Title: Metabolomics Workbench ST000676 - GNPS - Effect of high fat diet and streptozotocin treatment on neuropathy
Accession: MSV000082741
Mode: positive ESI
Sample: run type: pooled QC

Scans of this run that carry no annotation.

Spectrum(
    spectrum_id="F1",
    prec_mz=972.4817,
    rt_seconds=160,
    mz_array=[581.242, 637.306, 654.331, 972.482],
    intensity_array=[13, 100, 37, 32]
)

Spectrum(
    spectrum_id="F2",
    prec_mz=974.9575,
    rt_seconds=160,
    mz_array=[581.242, 637.305, 638.312, 639.308, 654.331, 659.288, 966.448, 974.959],
    intensity_array=[13, 100, 8, 6, 21, 71, 4, 93]
)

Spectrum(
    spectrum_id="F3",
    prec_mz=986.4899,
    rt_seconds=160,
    mz_array=[581.243, 637.307, 654.332, 659.285, 660.287, 675.258, 675.283, 676.249, 676.274, 677.269, 682.360],
    intensity_array=[10, 93, 21, 22, 16, 16, 6, 5, 13, 6, 100]
)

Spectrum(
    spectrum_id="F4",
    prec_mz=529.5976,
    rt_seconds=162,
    mz_array=[409.195, 409.272, 469.225, 469.268, 469.297, 476.432, 493.417, 494.383, 512.404],
    intensity_array=[36, 73, 20, 20, 59, 39, 100, 80, 41]
)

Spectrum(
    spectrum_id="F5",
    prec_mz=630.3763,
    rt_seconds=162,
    mz_array=[100.114, 119.086, 307.121, 397.195, 531.274, 600.318, 630.383],
    intensity_array=[10, 8, 4, 2, 54, 6, 100]
)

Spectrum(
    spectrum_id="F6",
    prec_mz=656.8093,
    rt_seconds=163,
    mz_array=[527.188, 581.244, 582.248, 583.249, 637.304, 639.311, 640.318, 654.331, 656.808],
    intensity_array=[8, 14, 8, 36, 42, 100, 5, 6, 12]
)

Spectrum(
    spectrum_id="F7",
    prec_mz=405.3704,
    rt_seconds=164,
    mz_array=[59.063, 405.371],
    intensity_array=[99, 100]
)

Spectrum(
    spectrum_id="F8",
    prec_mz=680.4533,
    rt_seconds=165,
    mz_array=[184.066, 184.082, 495.250, 495.414, 551.330, 579.472, 581.221, 581.255, 582.227, 607.399, 607.418, 637.320, 638.295, 663.443, 663.488, 680.458],
    intensity_array=[8, 10, 3, 3, 10, 5, 10, 24, 2, 7, 2, 13, 2, 14, 11, 100]
)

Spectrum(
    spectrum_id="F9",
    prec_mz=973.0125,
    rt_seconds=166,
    mz_array=[581.245, 637.306, 638.307, 654.330, 655.313, 655.342],
    intensity_array=[14, 100, 47, 41, 4, 11]
)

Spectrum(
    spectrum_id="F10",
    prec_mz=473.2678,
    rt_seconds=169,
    mz_array=[59.062, 145.099, 146.101, 305.194, 306.188, 306.203, 413.205, 473.264],
    intensity_array=[14, 1, 1, 4, 1, 1, 1, 100]
)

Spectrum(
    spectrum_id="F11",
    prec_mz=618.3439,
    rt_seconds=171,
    mz_array=[88.112, 119.086, 337.236, 339.241, 531.276, 559.170],
    intensity_array=[100, 5, 4, 4, 26, 5]
)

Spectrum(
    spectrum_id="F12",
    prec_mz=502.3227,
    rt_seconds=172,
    mz_array=[88.112, 315.183, 370.353, 485.353],
    intensity_array=[100, 10, 34, 52]
)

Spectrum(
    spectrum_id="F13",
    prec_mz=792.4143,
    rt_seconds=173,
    mz_array=[119.085, 177.093, 235.080, 235.153, 261.113, 373.159, 447.210, 507.222, 507.238, 507.253, 641.314, 732.408, 775.359, 775.406, 792.409],
    intensity_array=[6, 10, 1, 1, 4, 3, 5, 4, 8, 2, 30, 2, 6, 1, 100]
)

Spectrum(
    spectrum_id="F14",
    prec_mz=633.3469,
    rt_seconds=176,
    mz_array=[59.063, 102.128, 103.089, 219.149, 355.219, 433.155, 491.208, 498.127, 498.156, 531.274, 532.275, 534.281, 571.183, 573.225, 615.178, 616.178, 618.185, 633.344],
    intensity_array=[10, 4, 6, 1, 1, 2, 3, 1, 1, 6, 3, 2, 2, 1, 3, 6, 1, 100]
)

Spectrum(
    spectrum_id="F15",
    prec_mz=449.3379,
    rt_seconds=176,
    mz_array=[59.062, 171.150, 367.225, 431.333, 431.347],
    intensity_array=[100, 13, 14, 10, 5]
)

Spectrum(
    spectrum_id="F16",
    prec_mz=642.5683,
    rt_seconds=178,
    mz_array=[89.066, 102.124, 103.132, 111.091, 112.094, 161.136, 245.222, 256.265, 263.234, 281.246, 285.177, 299.260, 317.266, 361.232, 362.234, 479.237, 479.265, 501.300, 501.390, 522.382, 522.393, 560.361, 582.342, 607.487, 607.512, 625.248, 625.289, 642.560],
    intensity_array=[1, 1, 1, 4, 2, 1, 2, 2, 6, 17, 1, 10, 11, 4, 9, 2, 2, 1, 1, 3, 3, 4, 2, 2, 2, 2, 5, 100]
)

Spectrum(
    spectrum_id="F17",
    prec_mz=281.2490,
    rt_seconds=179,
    mz_array=[122.032, 149.023, 150.026, 151.028, 205.082, 206.086, 207.089, 207.101, 281.252],
    intensity_array=[7, 56, 95, 100, 6, 8, 9, 6, 14]
)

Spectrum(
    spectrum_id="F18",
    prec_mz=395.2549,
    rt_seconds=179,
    mz_array=[59.063, 335.230, 377.112, 377.129, 395.254],
    intensity_array=[3, 33, 7, 7, 100]
)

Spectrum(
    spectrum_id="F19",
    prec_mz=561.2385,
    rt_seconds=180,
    mz_array=[560.471, 561.134, 561.235, 561.321, 561.378, 561.399, 561.424, 561.473, 561.494],
    intensity_array=[4, 53, 100, 5, 14, 10, 4, 7, 18]
)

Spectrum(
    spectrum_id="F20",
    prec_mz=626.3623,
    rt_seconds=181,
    mz_array=[88.114, 167.071, 433.368, 433.392, 433.416, 573.480, 609.401, 626.362],
    intensity_array=[13, 5, 23, 5, 1, 1, 23, 100]
)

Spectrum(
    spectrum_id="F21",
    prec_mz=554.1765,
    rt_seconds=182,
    mz_array=[207.031, 223.063, 267.000, 281.051, 297.081, 355.069, 371.101, 429.085, 519.127, 537.146, 554.176],
    intensity_array=[7, 22, 14, 18, 8, 58, 100, 6, 5, 8, 34]
)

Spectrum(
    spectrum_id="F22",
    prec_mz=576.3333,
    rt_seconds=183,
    mz_array=[119.085, 133.064, 263.128, 397.202, 411.177, 531.270, 576.331],
    intensity_array=[23, 5, 8, 10, 5, 100, 55]
)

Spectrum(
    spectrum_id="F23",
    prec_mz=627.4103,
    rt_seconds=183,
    mz_array=[219.172, 433.381, 434.365, 434.387, 610.389, 610.415, 627.411],
    intensity_array=[92, 5, 8, 9, 7, 8, 100]
)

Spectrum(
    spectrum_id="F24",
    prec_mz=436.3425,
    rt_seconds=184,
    mz_array=[113.134, 149.023, 167.030, 261.155, 279.155, 377.108, 377.125, 391.292, 401.335, 419.367],
    intensity_array=[5, 40, 21, 22, 11, 20, 33, 100, 25, 14]
)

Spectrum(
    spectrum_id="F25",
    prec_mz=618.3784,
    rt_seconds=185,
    mz_array=[88.114, 161.132, 184.084, 335.219, 337.232, 338.238, 339.256, 435.176, 531.265, 531.283, 545.267, 573.300, 573.324, 573.362, 583.534],
    intensity_array=[100, 28, 5, 6, 5, 14, 7, 4, 6, 19, 9, 17, 31, 7, 7]
)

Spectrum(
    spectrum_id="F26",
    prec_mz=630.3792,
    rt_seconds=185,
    mz_array=[83.087, 100.113, 119.087, 133.066, 199.024, 220.175, 222.184, 263.122, 397.201, 454.372, 531.263, 531.275],
    intensity_array=[11, 53, 32, 4, 21, 11, 11, 4, 59, 21, 73, 100]
)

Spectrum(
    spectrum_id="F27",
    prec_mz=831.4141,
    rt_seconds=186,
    mz_array=[301.148, 553.255, 831.408],
    intensity_array=[16, 100, 15]
)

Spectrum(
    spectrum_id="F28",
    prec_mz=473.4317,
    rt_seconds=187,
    mz_array=[59.062, 88.074, 88.113, 195.096, 219.176, 220.178, 301.138, 341.154, 413.256, 420.390, 438.405, 455.329, 455.356],
    intensity_array=[100, 5, 27, 7, 7, 6, 8, 4, 26, 9, 18, 9, 5]
)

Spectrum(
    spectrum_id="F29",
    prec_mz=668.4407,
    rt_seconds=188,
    mz_array=[59.063, 88.073, 88.110, 133.100, 184.079, 220.182, 301.147, 302.143, 309.209, 310.210, 310.243, 323.211, 323.227, 324.225, 353.244, 383.967, 384.248, 390.246, 541.444, 564.239, 564.277, 581.251, 591.428, 595.254, 607.483, 607.507, 608.263, 608.459, 608.508, 610.389, 632.248, 633.485, 650.479, 651.301, 651.388, 668.439],
    intensity_array=[7, 3, 2, 2, 2, 2, 4, 4, 22, 15, 3, 3, 18, 18, 2, 2, 2, 5, 3, 3, 4, 5, 4, 2, 4, 2, 4, 3, 32, 4, 2, 3, 3, 17, 2, 100]
)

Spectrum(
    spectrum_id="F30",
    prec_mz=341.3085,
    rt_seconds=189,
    mz_array=[229.041, 247.051, 281.244, 323.228, 341.308],
    intensity_array=[12, 5, 10, 100, 28]
)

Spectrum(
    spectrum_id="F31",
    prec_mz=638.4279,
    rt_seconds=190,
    mz_array=[59.062, 363.164, 525.188, 526.168, 581.246, 582.249, 582.273, 582.297, 585.475, 593.375, 621.295, 621.328, 638.427],
    intensity_array=[11, 1, 1, 1, 1, 4, 1, 1, 1, 1, 1, 3, 100]
)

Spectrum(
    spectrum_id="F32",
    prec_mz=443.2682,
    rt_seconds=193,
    mz_array=[309.210, 323.225, 341.237, 383.248, 443.266],
    intensity_array=[46, 100, 6, 31, 61]
)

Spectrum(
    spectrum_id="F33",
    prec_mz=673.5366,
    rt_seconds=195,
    mz_array=[329.243, 367.283, 389.266, 673.535],
    intensity_array=[100, 19, 5, 82]
)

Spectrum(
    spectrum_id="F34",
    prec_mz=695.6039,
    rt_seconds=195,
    mz_array=[351.308, 580.540, 635.452, 695.600],
    intensity_array=[100, 36, 6, 50]
)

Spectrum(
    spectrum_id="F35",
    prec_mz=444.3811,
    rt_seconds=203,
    mz_array=[59.063, 310.213, 323.223, 324.229, 363.356, 381.373, 384.253, 386.311, 399.257, 409.374, 427.249, 427.328, 427.376, 427.394, 444.380],
    intensity_array=[26, 2, 3, 12, 1, 4, 3, 1, 1, 4, 1, 1, 2, 1, 100]
)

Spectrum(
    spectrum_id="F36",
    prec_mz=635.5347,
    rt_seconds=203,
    mz_array=[59.062, 163.107, 184.076, 276.096, 301.152, 329.241, 355.216, 357.163, 357.311, 413.269, 553.252, 562.234, 575.177, 575.376, 575.401, 597.440, 600.334, 617.431, 618.304, 618.345, 618.395, 618.417, 633.484, 635.535],
    intensity_array=[11, 1, 2, 3, 1, 1, 12, 1, 2, 2, 2, 1, 2, 2, 3, 1, 1, 1, 1, 1, 1, 2, 1, 100]
)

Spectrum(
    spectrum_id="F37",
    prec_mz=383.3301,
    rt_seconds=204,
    mz_array=[301.140, 323.227, 383.333],
    intensity_array=[55, 21, 100]
)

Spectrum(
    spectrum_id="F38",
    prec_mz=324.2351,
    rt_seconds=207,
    mz_array=[112.079, 146.059, 149.023, 205.087, 279.091, 279.159],
    intensity_array=[13, 9, 100, 55, 4, 79]
)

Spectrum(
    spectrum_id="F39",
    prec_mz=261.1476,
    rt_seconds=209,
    mz_array=[69.074, 98.976, 99.974, 99.982, 139.998, 158.998, 159.041, 160.038, 201.067],
    intensity_array=[8, 99, 19, 5, 44, 24, 69, 100, 34]
)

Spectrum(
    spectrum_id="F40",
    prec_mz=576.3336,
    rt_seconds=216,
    mz_array=[119.085, 133.062, 135.079, 263.130, 279.164, 397.197, 411.183, 531.272, 559.488, 576.331],
    intensity_array=[22, 5, 5, 8, 10, 14, 8, 97, 26, 100]
)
